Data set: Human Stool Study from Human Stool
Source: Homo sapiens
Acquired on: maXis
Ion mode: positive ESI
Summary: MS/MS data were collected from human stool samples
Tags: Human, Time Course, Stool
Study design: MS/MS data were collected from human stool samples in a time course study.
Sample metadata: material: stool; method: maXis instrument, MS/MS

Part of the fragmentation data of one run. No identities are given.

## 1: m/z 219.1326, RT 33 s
[132.101, 1000],[130.064, 447],[120.081, 402],[110.070, 374],[131.068, 325],[173.128, 293],[124.075, 265],[138.050, 252],[103.054, 234],[146.093, 232],[147.092, 232],[135.061, 226],[160.073, 226],[112.072, 224]

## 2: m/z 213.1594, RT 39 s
[116.072, 1000],[170.080, 652],[152.076, 399],[163.084, 372],[137.071, 354],[110.072, 348],[188.921, 327],[133.076, 318],[175.095, 318],[122.057, 316],[148.093, 268],[164.078, 261],[121.078, 259],[151.087, 259]

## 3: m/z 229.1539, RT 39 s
[215.092, 1000],[200.070, 683],[150.089, 620],[136.075, 546],[116.070, 483],[184.133, 481],[138.090, 444],[229.154, 343],[136.112, 342],[166.123, 319],[192.113, 319],[129.101, 311],[105.070, 306],[133.065, 302]

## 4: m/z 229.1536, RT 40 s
[215.092, 1000],[184.131, 690],[166.122, 589],[116.070, 573],[150.089, 490],[136.075, 486],[164.109, 430],[119.087, 343],[164.070, 333],[196.094, 333],[200.069, 323],[172.074, 316],[192.110, 312],[182.116, 303]

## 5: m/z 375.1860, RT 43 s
[375.185, 1000],[373.194, 200],[183.086, 181],[130.049, 112],[132.075, 111],[147.076, 109],[146.091, 106],[184.098, 100],[168.075, 93],[183.111, 90],[211.108, 83],[197.126, 72],[157.066, 71],[143.117, 69]

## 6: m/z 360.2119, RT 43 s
[185.164, 1000],[129.102, 974],[148.060, 510],[197.162, 376],[261.143, 359],[247.129, 353],[215.140, 305],[130.050, 258],[132.100, 207],[183.147, 203],[207.111, 197],[138.056, 195],[159.079, 192],[216.119, 191]

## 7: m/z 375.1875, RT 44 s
[375.187, 1000],[373.190, 168],[147.077, 161],[183.087, 123],[132.077, 97],[197.128, 97],[183.111, 92],[129.101, 88],[201.118, 85],[225.129, 76],[110.070, 76],[216.122, 76],[130.051, 75],[216.095, 74]

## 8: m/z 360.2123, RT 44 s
[185.165, 1000],[129.102, 356],[130.052, 283],[148.060, 209],[247.128, 208],[152.142, 167],[187.147, 166],[261.145, 160],[209.087, 157],[150.092, 147],[184.153, 138],[134.059, 138],[100.075, 135],[141.106, 133]

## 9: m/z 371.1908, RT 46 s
[371.191, 1000],[200.103, 244],[147.076, 165],[146.093, 152],[120.081, 141],[130.050, 137],[353.175, 133],[242.113, 123],[271.142, 115],[129.101, 102],[110.072, 94],[141.064, 94],[180.103, 93],[223.114, 93]

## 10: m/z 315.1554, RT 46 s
[315.155, 1000],[286.152, 938],[185.090, 550],[196.118, 526],[167.081, 402],[225.125, 392],[313.174, 368],[173.128, 365],[195.114, 365],[136.074, 342],[156.076, 312],[210.097, 312],[166.086, 295],[149.070, 281]

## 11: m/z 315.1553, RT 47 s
[286.150, 1000],[315.157, 875],[225.123, 862],[185.093, 728],[167.078, 678],[196.118, 464],[173.128, 424],[195.112, 394],[313.172, 384],[215.134, 349],[136.075, 340],[287.154, 315],[186.092, 313],[129.103, 302]

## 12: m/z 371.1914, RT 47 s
[371.191, 1000],[147.076, 152],[110.070, 133],[353.180, 126],[146.091, 75],[130.049, 73],[226.112, 71],[200.102, 64],[369.200, 62],[120.082, 61],[369.167, 59],[223.109, 58],[136.077, 57],[283.132, 55]

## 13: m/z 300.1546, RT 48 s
[186.089, 1000],[221.058, 553],[185.082, 446],[204.032, 197],[108.068, 172],[223.055, 151],[300.154, 148],[185.164, 99],[152.074, 78],[196.106, 77],[107.061, 74],[154.095, 72],[187.094, 67],[169.061, 67]

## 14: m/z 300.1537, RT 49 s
[186.089, 1000],[185.082, 703],[221.058, 638],[108.068, 474],[300.153, 269],[204.033, 220],[110.071, 204],[107.060, 143],[223.055, 140],[282.143, 139],[219.042, 138],[187.096, 137],[152.047, 108],[203.139, 107]

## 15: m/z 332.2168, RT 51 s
[185.163, 1000],[132.080, 692],[130.052, 595],[159.092, 462],[116.070, 412],[169.099, 337],[170.058, 320],[199.180, 299],[180.101, 294],[217.118, 280],[173.089, 275],[188.072, 270],[155.079, 266],[130.085, 258]

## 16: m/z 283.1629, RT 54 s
[165.053, 1000],[283.163, 968],[183.111, 607],[136.074, 457],[120.081, 374],[110.071, 249],[183.075, 242],[237.121, 231],[119.048, 218],[151.037, 213],[166.058, 209],[222.119, 199],[152.054, 193],[129.102, 183]

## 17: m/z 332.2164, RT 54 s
[185.164, 1000],[102.055, 948],[173.090, 788],[330.130, 740],[243.132, 682],[197.125, 634],[129.100, 630],[152.072, 564],[159.090, 540],[141.102, 503],[169.098, 472],[130.088, 463],[244.140, 463],[186.120, 438]

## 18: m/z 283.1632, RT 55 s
[165.055, 1000],[283.166, 883],[183.113, 612],[136.074, 436],[119.048, 432],[123.042, 347],[146.059, 325],[110.072, 323],[137.061, 271],[120.080, 259],[166.056, 254],[151.039, 228],[181.098, 192],[188.079, 189]

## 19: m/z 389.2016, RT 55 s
[389.201, 1000],[188.072, 639],[243.135, 436],[129.066, 418],[230.138, 381],[212.101, 347],[167.083, 341],[132.103, 336],[387.270, 300],[231.172, 295],[110.069, 288],[141.104, 285],[255.132, 282],[128.072, 278]

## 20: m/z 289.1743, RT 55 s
[289.174, 1000],[189.122, 379],[143.117, 229],[120.080, 193],[188.071, 158],[178.098, 154],[228.064, 153],[129.101, 144],[159.086, 141],[228.103, 140],[160.081, 137],[98.097, 134],[110.072, 129],[101.060, 128]

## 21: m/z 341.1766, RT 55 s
[341.180, 1000],[241.118, 460],[231.169, 404],[339.186, 322],[110.070, 281],[210.124, 266],[223.107, 265],[120.079, 235],[136.075, 204],[197.100, 194],[190.086, 190],[231.097, 189],[224.121, 184],[309.145, 173]

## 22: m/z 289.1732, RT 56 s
[289.176, 1000],[143.116, 970],[101.060, 516],[189.121, 466],[275.119, 353],[178.095, 334],[170.063, 329],[110.072, 306],[129.104, 282],[228.073, 274],[135.034, 257],[196.108, 252],[177.100, 223],[215.087, 223]

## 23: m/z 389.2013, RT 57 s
[389.199, 1000],[188.069, 480],[129.102, 426],[132.102, 404],[212.102, 397],[299.173, 385],[195.079, 381],[167.080, 369],[120.080, 364],[159.092, 358],[231.095, 350],[129.065, 324],[146.093, 312],[158.119, 312]

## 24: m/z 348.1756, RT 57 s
[126.055, 1000],[285.136, 953],[171.075, 880],[189.085, 880],[346.167, 763],[173.127, 704],[136.074, 546],[197.127, 454],[98.059, 442],[167.079, 438],[201.123, 417],[154.050, 388],[129.103, 339],[130.062, 330]

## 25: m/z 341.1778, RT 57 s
[341.177, 1000],[241.118, 426],[231.169, 296],[223.105, 281],[239.137, 273],[210.122, 204],[323.165, 177],[200.102, 168],[110.068, 167],[156.074, 161],[136.075, 150],[120.085, 149],[116.069, 147],[226.110, 145]

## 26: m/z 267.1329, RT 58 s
[120.081, 1000],[165.100, 460],[267.134, 375],[152.068, 242],[103.054, 231],[151.086, 224],[265.150, 199],[166.085, 182],[136.076, 163],[167.089, 153],[177.107, 152],[123.093, 141],[193.136, 134],[162.095, 129]

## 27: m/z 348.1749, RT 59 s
[346.165, 1000],[189.085, 786],[173.127, 586],[201.123, 487],[285.135, 477],[167.082, 463],[171.075, 448],[126.053, 445],[132.100, 414],[120.080, 369],[159.091, 318],[154.052, 310],[102.056, 290],[136.077, 286]

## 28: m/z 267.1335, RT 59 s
[120.080, 1000],[165.103, 678],[265.154, 625],[267.136, 251],[103.055, 236],[167.083, 234],[193.132, 234],[122.061, 225],[166.086, 224],[121.083, 220],[169.095, 212],[136.076, 210],[148.073, 210],[221.128, 209]

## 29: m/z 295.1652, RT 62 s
[120.081, 1000],[166.085, 317],[295.162, 292],[148.078, 281],[103.056, 277],[112.087, 244],[149.106, 226],[177.101, 225],[136.077, 214],[279.132, 213],[169.137, 185],[293.149, 177],[114.054, 168],[174.089, 165]

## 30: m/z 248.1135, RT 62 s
[230.103, 1000],[248.115, 928],[215.079, 659],[217.096, 609],[202.074, 529],[158.061, 375],[151.045, 339],[120.078, 303],[216.086, 303],[130.065, 292],[182.062, 292],[190.086, 290],[164.051, 278],[203.081, 278]

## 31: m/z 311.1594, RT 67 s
[211.106, 1000],[311.158, 640],[195.066, 573],[111.055, 559],[120.080, 446],[266.144, 341],[222.112, 327],[167.031, 318],[136.073, 313],[166.086, 297],[165.055, 292],[208.095, 283],[309.151, 283],[101.058, 280]

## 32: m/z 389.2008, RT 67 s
[389.200, 1000],[188.071, 722],[167.080, 567],[146.059, 533],[132.100, 428],[212.103, 372],[213.087, 365],[140.107, 339],[243.133, 323],[158.119, 321],[129.101, 312],[187.077, 298],[195.077, 296],[201.116, 294]

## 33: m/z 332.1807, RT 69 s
[130.086, 1000],[102.055, 862],[173.093, 763],[159.091, 577],[197.127, 481],[180.100, 465],[132.082, 433],[130.064, 423],[229.152, 403],[155.080, 351],[229.094, 345],[141.065, 329],[217.109, 329],[187.141, 309]

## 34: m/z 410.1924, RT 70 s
[136.076, 1000],[120.082, 276],[188.067, 164],[247.105, 163],[202.084, 160],[116.070, 153],[137.079, 152],[249.160, 144],[183.115, 130],[265.119, 128],[215.140, 127],[278.140, 126],[213.128, 117],[250.112, 117]

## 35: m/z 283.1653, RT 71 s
[283.164, 1000],[183.112, 692],[165.054, 592],[151.040, 189],[123.043, 129],[166.055, 114],[136.077, 102],[137.063, 102],[207.115, 91],[129.101, 90],[101.059, 89],[184.115, 88],[119.049, 88],[182.080, 84]

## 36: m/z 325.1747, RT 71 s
[225.124, 1000],[207.111, 861],[325.176, 666],[120.083, 566],[136.076, 410],[210.112, 408],[166.053, 319],[145.077, 306],[209.127, 288],[323.161, 280],[208.108, 273],[227.140, 258],[226.112, 254],[129.100, 252]

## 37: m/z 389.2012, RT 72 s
[389.200, 1000],[217.137, 585],[102.056, 533],[159.089, 518],[243.129, 497],[167.081, 486],[213.088, 482],[197.129, 465],[158.113, 450],[132.101, 394],[155.083, 377],[172.115, 372],[187.069, 366],[195.075, 343]

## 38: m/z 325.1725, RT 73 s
[225.124, 1000],[325.175, 596],[120.080, 506],[207.112, 479],[210.112, 460],[166.084, 413],[129.102, 410],[110.071, 402],[162.090, 376],[125.071, 365],[213.119, 359],[167.084, 333],[146.096, 315],[146.060, 309]

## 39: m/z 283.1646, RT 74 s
[283.165, 1000],[165.054, 538],[183.112, 468],[123.043, 133],[151.039, 117],[137.058, 107],[164.068, 85],[165.102, 81],[166.059, 74],[101.060, 64],[137.108, 60],[173.093, 58],[184.116, 53],[177.054, 52]

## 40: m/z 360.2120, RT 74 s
[199.180, 1000],[129.101, 522],[203.103, 413],[181.094, 374],[358.132, 310],[185.094, 269],[140.069, 266],[248.115, 266],[144.082, 250],[358.202, 236],[136.077, 228],[247.131, 216],[168.065, 215],[237.118, 213]

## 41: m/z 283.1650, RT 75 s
[283.165, 1000],[165.054, 530],[183.112, 441],[123.043, 140],[184.114, 117],[166.057, 111],[164.072, 107],[151.040, 104],[101.060, 99],[119.049, 87],[162.093, 83],[136.076, 80],[281.152, 78],[265.156, 68]

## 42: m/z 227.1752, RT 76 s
[126.055, 1000],[208.108, 650],[140.082, 535],[116.070, 517],[152.080, 277],[210.075, 277],[190.096, 258],[161.108, 217],[179.001, 177],[127.058, 154],[180.109, 130],[141.067, 129],[184.004, 129],[162.091, 127]

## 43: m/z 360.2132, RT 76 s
[203.102, 1000],[199.180, 463],[129.102, 393],[123.042, 368],[245.113, 364],[247.130, 362],[197.131, 353],[358.195, 349],[229.151, 341],[159.078, 337],[188.088, 331],[183.120, 326],[180.110, 316],[140.071, 298]

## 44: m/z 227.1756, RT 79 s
[126.055, 1000],[208.109, 389],[116.072, 381],[140.082, 241],[190.095, 223],[160.989, 175],[210.078, 134],[152.080, 125],[141.084, 118],[202.012, 104],[127.052, 103],[164.082, 100],[107.055, 96],[179.000, 96]

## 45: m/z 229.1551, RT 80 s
[116.072, 1000],[156.080, 260],[117.072, 226],[127.056, 226],[138.093, 172],[147.095, 156],[130.064, 153],[134.099, 153],[182.081, 144],[183.064, 140],[184.131, 137],[107.046, 128],[166.127, 122],[210.077, 121]

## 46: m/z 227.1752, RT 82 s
[126.055, 1000],[116.071, 365],[208.108, 215],[152.082, 150],[140.083, 146],[181.098, 146],[136.076, 125],[156.079, 120],[114.068, 118],[127.057, 116],[134.057, 116],[173.103, 114],[188.106, 109],[126.099, 108]

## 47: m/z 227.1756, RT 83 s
[126.056, 1000],[116.071, 303],[210.075, 232],[140.082, 227],[165.054, 201],[137.061, 193],[127.059, 180],[136.075, 180],[107.052, 177],[120.084, 171],[112.087, 164],[167.080, 133],[113.108, 130],[122.059, 127]

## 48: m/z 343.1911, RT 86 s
[343.186, 1000],[229.156, 342],[110.074, 294],[341.179, 286],[223.107, 274],[243.133, 185],[136.074, 171],[180.098, 169],[183.116, 166],[118.086, 155],[120.082, 152],[168.081, 151],[241.122, 150],[205.089, 149]

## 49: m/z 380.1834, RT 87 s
[120.081, 1000],[136.076, 341],[219.151, 185],[121.085, 87],[129.101, 79],[233.114, 76],[116.071, 74],[156.076, 73],[204.105, 70],[235.145, 67],[378.161, 66],[153.104, 64],[110.074, 63],[210.077, 61]

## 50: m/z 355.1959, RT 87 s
[355.198, 1000],[236.128, 209],[353.197, 181],[207.113, 178],[210.117, 140],[116.071, 127],[129.099, 121],[121.084, 115],[295.175, 113],[180.101, 104],[196.143, 103],[187.106, 101],[214.153, 96],[198.122, 96]

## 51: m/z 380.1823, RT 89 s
[120.082, 1000],[136.075, 382],[219.149, 310],[378.169, 161],[201.126, 137],[380.180, 129],[378.209, 121],[265.119, 97],[235.142, 97],[146.091, 90],[116.070, 88],[261.082, 88],[192.104, 83],[203.083, 80]

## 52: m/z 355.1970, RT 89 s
[355.198, 1000],[337.183, 208],[136.076, 177],[236.128, 169],[181.097, 138],[210.123, 136],[98.071, 113],[353.175, 113],[198.123, 111],[208.113, 106],[240.141, 102],[256.131, 98],[196.097, 95],[200.109, 95]

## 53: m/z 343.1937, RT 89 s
[341.180, 1000],[214.105, 653],[223.110, 476],[229.154, 457],[101.062, 364],[136.074, 362],[241.110, 354],[198.113, 323],[186.083, 289],[143.120, 287],[173.128, 287],[279.162, 275],[144.080, 268],[201.125, 263]

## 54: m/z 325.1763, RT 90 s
[325.176, 1000],[225.123, 946],[207.112, 921],[125.071, 451],[120.082, 270],[136.075, 208],[132.082, 178],[210.112, 178],[226.126, 170],[183.112, 164],[189.101, 162],[148.077, 154],[178.084, 153],[177.102, 152]

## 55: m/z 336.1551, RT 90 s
[276.136, 1000],[258.124, 761],[136.076, 734],[246.125, 717],[120.080, 448],[230.128, 385],[318.143, 363],[129.102, 323],[260.136, 308],[300.135, 301],[144.078, 236],[290.125, 223],[247.125, 210],[195.105, 199]

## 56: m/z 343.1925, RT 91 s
[343.189, 1000],[341.180, 629],[136.077, 514],[200.136, 407],[229.154, 335],[137.087, 267],[201.142, 265],[255.147, 265],[241.136, 259],[242.131, 255],[155.118, 248],[211.116, 242],[185.088, 225],[198.996, 225]

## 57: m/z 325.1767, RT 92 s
[325.175, 1000],[225.123, 999],[207.113, 763],[125.073, 397],[120.081, 303],[129.102, 165],[210.113, 153],[101.060, 152],[213.125, 146],[136.078, 122],[107.062, 120],[323.161, 113],[189.101, 112],[139.085, 111]

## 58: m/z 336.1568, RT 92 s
[258.123, 1000],[136.076, 945],[276.135, 627],[246.125, 532],[120.084, 317],[300.136, 313],[277.137, 310],[318.149, 275],[240.116, 271],[131.065, 270],[147.078, 240],[192.064, 229],[254.131, 220],[150.090, 211]

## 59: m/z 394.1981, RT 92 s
[136.077, 1000],[120.081, 806],[129.103, 308],[217.138, 297],[219.149, 294],[172.117, 256],[267.020, 177],[329.183, 176],[132.080, 160],[216.099, 152],[249.159, 151],[222.115, 150],[233.159, 148],[210.109, 145]

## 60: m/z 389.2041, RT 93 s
[389.203, 1000],[299.170, 554],[199.145, 364],[387.191, 261],[172.115, 260],[167.081, 250],[165.067, 248],[159.092, 243],[171.150, 243],[129.104, 226],[156.076, 216],[196.097, 214],[102.055, 210],[243.133, 205]

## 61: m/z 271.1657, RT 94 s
[271.168, 1000],[136.077, 582],[129.102, 257],[110.072, 244],[243.081, 223],[269.153, 197],[154.083, 177],[211.085, 173],[183.150, 170],[157.105, 167],[166.096, 167],[181.101, 163],[112.076, 160],[137.070, 157]

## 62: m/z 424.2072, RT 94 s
[136.075, 1000],[211.079, 239],[148.061, 233],[109.073, 180],[249.161, 177],[112.052, 175],[120.082, 175],[242.125, 165],[424.210, 157],[121.082, 154],[275.136, 149],[408.167, 146],[159.114, 140],[350.136, 140]

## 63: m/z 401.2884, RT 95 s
[187.107, 1000],[225.171, 976],[401.290, 713],[229.157, 642],[399.209, 581],[242.199, 556],[187.142, 529],[175.117, 505],[143.118, 451],[170.135, 422],[231.096, 422],[130.050, 407],[173.093, 375],[194.114, 368]

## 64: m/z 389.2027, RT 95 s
[389.202, 1000],[299.172, 928],[171.149, 627],[189.126, 592],[188.092, 437],[239.151, 380],[198.114, 351],[298.166, 349],[229.157, 314],[159.089, 289],[129.102, 282],[172.118, 281],[387.150, 279],[136.078, 255]

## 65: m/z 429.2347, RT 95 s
[215.138, 1000],[187.107, 444],[217.118, 393],[143.117, 307],[245.112, 303],[188.113, 237],[427.169, 226],[173.127, 222],[201.123, 199],[148.064, 181],[273.139, 166],[131.048, 162],[146.099, 162],[183.076, 162]

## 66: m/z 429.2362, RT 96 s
[215.139, 1000],[187.109, 557],[245.115, 419],[217.116, 393],[157.135, 370],[143.117, 369],[110.071, 349],[229.154, 311],[197.132, 278],[285.144, 272],[129.104, 269],[216.146, 262],[130.053, 260],[152.058, 258]

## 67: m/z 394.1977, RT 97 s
[120.081, 1000],[136.078, 371],[219.151, 235],[285.027, 174],[394.202, 161],[148.061, 154],[121.084, 150],[295.126, 146],[104.056, 144],[172.113, 140],[247.141, 139],[250.128, 136],[219.116, 116],[277.118, 112]

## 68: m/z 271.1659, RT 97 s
[271.166, 1000],[136.076, 362],[110.075, 332],[152.071, 295],[154.090, 248],[269.144, 211],[166.099, 198],[228.106, 176],[165.001, 175],[128.075, 167],[196.107, 167],[129.109, 164],[151.038, 163],[225.175, 157]

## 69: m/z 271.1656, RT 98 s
[271.165, 1000],[136.078, 386],[110.071, 371],[269.147, 311],[227.120, 306],[176.075, 262],[119.049, 237],[153.104, 223],[214.087, 209],[186.093, 207],[171.117, 196],[144.100, 185],[254.107, 185],[141.061, 170]

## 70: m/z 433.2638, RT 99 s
[173.128, 1000],[187.108, 562],[201.123, 242],[120.081, 219],[187.144, 175],[233.151, 169],[176.109, 151],[159.112, 140],[261.143, 132],[159.087, 129],[129.100, 119],[173.086, 114],[171.113, 107],[167.077, 104]

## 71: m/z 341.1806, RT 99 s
[341.182, 1000],[120.079, 461],[136.076, 327],[221.093, 284],[339.176, 281],[229.158, 254],[150.092, 238],[180.101, 230],[149.069, 220],[214.112, 218],[193.098, 195],[199.001, 184],[130.069, 176],[155.088, 170]

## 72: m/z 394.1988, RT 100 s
[120.081, 1000],[219.150, 231],[136.077, 204],[285.026, 143],[233.163, 122],[311.168, 108],[267.015, 102],[121.085, 101],[233.092, 94],[148.061, 94],[214.117, 94],[129.105, 89],[392.217, 87],[219.078, 83]

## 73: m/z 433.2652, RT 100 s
[173.128, 1000],[201.122, 407],[187.108, 281],[187.143, 257],[233.152, 216],[120.079, 188],[174.133, 187],[176.108, 162],[221.129, 125],[110.071, 122],[211.074, 115],[217.113, 114],[215.140, 111],[159.092, 110]

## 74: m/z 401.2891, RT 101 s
[401.287, 1000],[225.173, 971],[229.152, 590],[187.107, 582],[143.118, 469],[217.117, 443],[110.071, 420],[136.075, 386],[271.181, 374],[399.217, 372],[213.052, 336],[128.075, 307],[185.167, 286],[231.099, 284]

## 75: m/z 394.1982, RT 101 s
[120.082, 1000],[219.151, 450],[136.075, 352],[148.061, 215],[233.167, 193],[392.163, 153],[116.069, 147],[121.083, 140],[133.057, 138],[178.090, 136],[295.127, 127],[251.122, 125],[160.079, 115],[192.100, 112]

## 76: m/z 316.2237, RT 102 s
[171.148, 1000],[173.129, 840],[136.074, 372],[271.164, 361],[199.183, 352],[156.100, 313],[188.069, 293],[128.112, 291],[151.086, 280],[208.095, 278],[312.129, 254],[216.104, 250],[220.102, 247],[284.136, 245]

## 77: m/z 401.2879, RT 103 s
[225.172, 1000],[401.289, 822],[399.218, 538],[229.156, 535],[143.119, 447],[187.108, 430],[187.145, 354],[288.205, 347],[183.151, 331],[271.176, 304],[223.061, 284],[229.113, 277],[240.132, 277],[231.094, 271]

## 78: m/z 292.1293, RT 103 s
[136.076, 1000],[188.070, 927],[146.061, 839],[110.071, 423],[120.082, 393],[195.111, 356],[273.128, 283],[144.078, 281],[119.051, 279],[189.105, 218],[133.076, 189],[173.069, 181],[227.116, 168],[154.087, 165]

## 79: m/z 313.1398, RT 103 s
[208.097, 1000],[236.092, 729],[180.101, 664],[260.093, 498],[171.146, 488],[164.105, 486],[250.109, 477],[192.102, 416],[162.092, 380],[194.081, 370],[218.084, 361],[254.109, 350],[134.095, 345],[108.046, 334]

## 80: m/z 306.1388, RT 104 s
[188.072, 1000],[146.059, 710],[116.071, 363],[124.073, 357],[204.072, 328],[205.099, 301],[258.112, 283],[163.122, 270],[136.077, 266],[144.062, 264],[304.122, 249],[204.094, 235],[129.101, 229],[179.093, 229]

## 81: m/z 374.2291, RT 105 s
[199.180, 1000],[129.103, 749],[197.164, 586],[372.195, 531],[261.145, 460],[372.142, 452],[148.061, 381],[283.141, 375],[130.054, 350],[371.182, 348],[328.154, 304],[120.080, 284],[239.155, 277],[173.128, 262]

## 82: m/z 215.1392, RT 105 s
[144.081, 1000],[143.073, 155],[146.059, 110],[145.085, 98],[128.047, 83],[141.099, 81],[108.083, 77],[132.081, 73],[182.083, 72],[165.050, 68],[141.077, 65],[167.075, 65],[100.074, 65],[136.075, 64]

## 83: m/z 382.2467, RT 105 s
[110.072, 1000],[223.155, 639],[178.135, 342],[136.076, 313],[155.074, 313],[251.148, 280],[164.070, 237],[173.097, 234],[120.082, 204],[224.094, 204],[380.193, 198],[245.085, 195],[111.075, 190],[171.073, 186]

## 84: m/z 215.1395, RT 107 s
[144.081, 1000],[143.073, 179],[172.076, 127],[108.043, 123],[130.064, 116],[142.066, 108],[139.100, 103],[115.052, 77],[173.106, 77],[145.086, 76],[157.077, 76],[122.080, 72],[148.094, 71],[117.066, 69]

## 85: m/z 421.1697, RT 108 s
[421.169, 1000],[136.074, 385],[166.087, 376],[120.080, 349],[132.083, 310],[403.149, 289],[146.100, 239],[173.087, 217],[112.050, 200],[240.102, 197],[214.112, 195],[196.108, 194],[261.123, 191],[356.091, 191]

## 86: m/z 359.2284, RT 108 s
[197.128, 1000],[129.066, 354],[196.144, 354],[214.154, 347],[112.075, 299],[183.112, 296],[182.130, 287],[145.033, 272],[152.105, 270],[229.153, 240],[247.127, 240],[198.133, 212],[110.075, 206],[127.043, 205]

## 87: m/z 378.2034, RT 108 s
[136.076, 1000],[116.070, 218],[235.145, 202],[120.082, 140],[159.086, 108],[153.078, 99],[249.100, 95],[333.149, 93],[279.134, 82],[137.081, 81],[169.130, 75],[236.143, 75],[171.085, 74],[376.124, 73]

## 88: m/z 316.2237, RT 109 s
[173.131, 1000],[171.149, 957],[116.071, 400],[136.073, 335],[260.095, 326],[129.102, 312],[199.147, 312],[161.093, 292],[217.152, 290],[181.129, 288],[194.075, 282],[110.073, 267],[137.078, 263],[215.083, 251]

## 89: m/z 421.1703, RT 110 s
[421.168, 1000],[347.132, 386],[136.076, 304],[120.082, 284],[167.084, 243],[173.127, 240],[228.115, 239],[419.144, 237],[156.078, 233],[150.056, 221],[129.102, 191],[221.133, 184],[403.161, 178],[209.081, 175]

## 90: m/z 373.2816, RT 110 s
[371.193, 1000],[129.101, 212],[283.139, 188],[197.167, 139],[371.133, 134],[239.149, 133],[200.182, 131],[211.115, 130],[143.117, 126],[237.130, 123],[343.155, 115],[215.138, 110],[225.128, 104],[199.179, 103]

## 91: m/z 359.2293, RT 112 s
[197.130, 1000],[129.065, 766],[196.143, 624],[129.101, 497],[182.130, 456],[152.106, 437],[214.155, 405],[183.113, 395],[199.182, 390],[215.141, 320],[132.102, 306],[138.091, 293],[169.132, 284],[200.135, 278]
